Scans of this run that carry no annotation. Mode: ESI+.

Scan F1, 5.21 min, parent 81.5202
79.018 100

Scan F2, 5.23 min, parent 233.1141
84.041 10
99.985 8
117.066 8
142.969 10
149.972 7
150.973 8
188.982 15
190.962 6
191.018 6
192.018 6
192.942 11
200.061 11
205.035 7
209.938 8
217.119 8
224.044 7
225.033 6
233.111 100

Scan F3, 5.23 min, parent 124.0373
113.962 11
124.037 100

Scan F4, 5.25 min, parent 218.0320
95.015 79
107.013 43
116.986 74
126.964 62
135.001 100
139.997 83
158.010 60
159.003 93
176.022 40
176.976 86
177.006 57
182.030 33
191.021 38
193.957 40
199.016 57
204.984 62
208.085 48
212.842 55

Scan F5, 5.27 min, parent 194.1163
95.049 5
135.041 36
145.026 10
147.004 6
149.942 4
153.947 9
156.969 8
161.086 7
164.967 7
170.956 4
171.991 6
172.978 5
175.969 7
182.090 8
182.993 6
183.961 10
189.047 9
194.115 100

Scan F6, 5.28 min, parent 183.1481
97.967 17
113.962 8
132.085 9
140.957 25
141.952 9
142.037 9
142.959 9
143.018 12
150.061 10
156.141 66
159.974 15
160.985 9
161.099 9
168.964 13
170.056 13
175.028 9
177.023 12
183.147 100

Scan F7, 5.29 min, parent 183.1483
96.918 6
97.065 6
98.976 5
100.073 7
104.061 9
120.913 5
136.083 5
141.959 21
143.058 5
143.995 5
156.136 100
158.973 6
159.968 27
160.071 8
163.024 5
165.113 7
168.071 7
183.147 60

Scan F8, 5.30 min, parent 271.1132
126.052 16
127.065 46
163.143 39
168.992 34
191.041 48
191.075 30
200.071 52
207.029 40
210.953 36
211.066 36
218.005 57
227.964 100
238.025 48
238.277 22
248.967 48

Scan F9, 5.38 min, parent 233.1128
105.035 12
119.997 11
153.000 10
170.954 7
179.006 19
186.147 12
189.128 9
190.963 7
221.086 9
233.116 100

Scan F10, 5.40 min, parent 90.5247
77.998 24
82.999 15
87.003 100
88.017 11

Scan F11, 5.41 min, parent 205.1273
102.967 9
103.021 5
117.065 7
126.965 7
127.086 6
142.008 10
144.997 13
145.105 11
157.981 10
158.960 6
162.971 5
163.031 7
163.982 15
187.109 12
188.108 7
189.093 6
194.963 7
205.127 100

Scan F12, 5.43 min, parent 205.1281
100.989 7
102.972 8
127.091 8
130.999 9
140.028 7
145.068 7
145.094 9
162.967 12
163.973 9
167.030 7
169.009 7
177.011 13
180.041 6
180.958 9
181.978 10
183.025 8
187.115 10
205.126 100

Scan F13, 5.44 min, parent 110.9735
77.997 30
78.995 23
79.019 43
86.871 34
87.003 100
87.094 27
87.117 31
90.005 46
97.991 23
98.011 30
99.013 92
100.013 58
106.014 31
110.971 18

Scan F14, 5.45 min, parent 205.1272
125.081 7
145.106 8
162.131 7
163.001 7
163.110 8
163.975 10
167.007 8
170.019 7
171.017 8
173.092 6
177.010 8
182.949 7
183.029 12
184.016 9
187.114 35
188.085 8
188.999 7
205.126 100

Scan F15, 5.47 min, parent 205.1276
75.026 6
99.066 11
130.997 7
140.993 5
144.991 5
150.973 8
159.010 5
164.026 7
165.017 9
176.984 13
180.984 7
183.018 13
183.878 8
186.014 12
187.079 7
187.116 21
193.022 8
205.129 100

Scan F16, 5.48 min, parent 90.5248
77.997 22
79.020 10
87.003 100
88.007 11
88.024 10

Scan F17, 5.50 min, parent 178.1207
91.052 7
98.968 10
106.066 12
116.983 9
120.053 8
131.088 8
149.008 8
151.970 9
155.001 9
161.021 6
165.062 10
165.968 9
178.124 100

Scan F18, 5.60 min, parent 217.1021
84.959 11
98.976 11
107.030 11
132.971 11
134.078 12
134.924 11
135.008 18
140.001 21
140.998 10
174.949 12
174.983 12
176.090 17
192.973 11
193.014 11
198.174 11
205.026 13
215.021 14
217.099 100

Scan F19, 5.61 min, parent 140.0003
98.975 100
116.984 14
118.972 8
132.960 8
140.000 8

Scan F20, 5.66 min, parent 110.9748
77.998 20
79.017 22
80.008 18
81.958 13
87.004 100
96.007 19
97.011 22
99.011 27
110.974 40

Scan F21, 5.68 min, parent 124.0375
78.034 2
80.048 5
83.061 2
95.009 3
96.039 2
106.029 2
113.962 2
124.038 100

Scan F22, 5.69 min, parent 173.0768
120.909 10
128.011 11
130.991 7
131.931 6
132.006 11
132.900 7
144.039 17
145.096 13
149.927 11
149.957 20
151.934 9
153.008 11
154.964 9
161.011 8
173.077 100

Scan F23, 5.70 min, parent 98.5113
87.003 40
95.015 60
98.512 100

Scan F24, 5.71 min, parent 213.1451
117.070 11
121.065 11
129.087 12
131.928 12
136.009 13
148.973 10
150.966 13
153.976 18
159.008 16
169.062 19
172.983 16
177.128 14
182.873 11
183.062 14
191.975 12
195.120 24
204.022 13
213.146 100

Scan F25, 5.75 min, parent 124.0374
80.050 8
113.961 4
114.965 2
124.038 100

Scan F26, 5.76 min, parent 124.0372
78.030 2
80.046 3
113.963 9
114.050 3
121.034 3
124.037 100

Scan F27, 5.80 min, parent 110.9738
77.998 76
82.998 37
87.002 100
96.011 20
96.997 13
97.998 12
98.858 10
99.013 36
99.082 9
100.014 17
110.975 53

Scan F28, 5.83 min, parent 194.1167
89.057 17
106.071 11
117.074 13
117.996 6
121.944 6
131.001 15
133.083 8
133.968 19
134.954 5
135.042 17
138.097 7
143.082 8
152.004 7
152.072 9
156.001 18
159.018 8
163.063 11
194.115 100

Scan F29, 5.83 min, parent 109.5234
77.997 12
87.003 45
88.503 6
89.509 10
96.008 6
97.515 11
98.512 100
99.510 8
99.531 8
100.314 5
107.515 6
109.520 8

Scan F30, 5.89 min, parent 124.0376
80.050 3
84.042 2
117.966 2
122.024 2
124.038 100

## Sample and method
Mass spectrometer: maXis
Study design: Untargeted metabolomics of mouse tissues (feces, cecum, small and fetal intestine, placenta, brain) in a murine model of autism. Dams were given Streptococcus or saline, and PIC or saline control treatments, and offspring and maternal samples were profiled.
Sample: run type: blank
Title: CalTech murine model autism study
Keywords: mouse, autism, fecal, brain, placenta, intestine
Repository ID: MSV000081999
